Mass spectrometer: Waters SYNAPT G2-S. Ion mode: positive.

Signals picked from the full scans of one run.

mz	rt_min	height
859.707	10.80	3.5e4
885.724	10.80	2.6e4
890.811	10.80	2.3e4
852.793	10.83	4.3e4
839.784	10.83	3.0e4
904.826	10.83	2.8e4
873.722	10.83	2.6e4
911.741	10.83	1.1e4
878.810	10.84	3.9e4
899.739	10.86	2.1e4
866.809	10.88	1.7e4
892.826	10.91	1.5e4
932.858	10.91	1.4e4
913.754	10.91	1.0e4
906.842	10.93	1.9e4
925.755	10.93	1.3e4
900.743	10.93	1.2e4
918.842	10.93	9.2e3
887.738	10.95	1.3e4
874.727	10.98	1.4e4
880.825	11.02	1.4e4
901.755	11.03	1.3e4
907.847	11.08	1.0e4
927.772	11.10	1.0e4
920.859	11.18	1.1e4
338.341	11.20	1.5e4
934.873	11.22	1.4e4
538.161	11.28	1.1e4
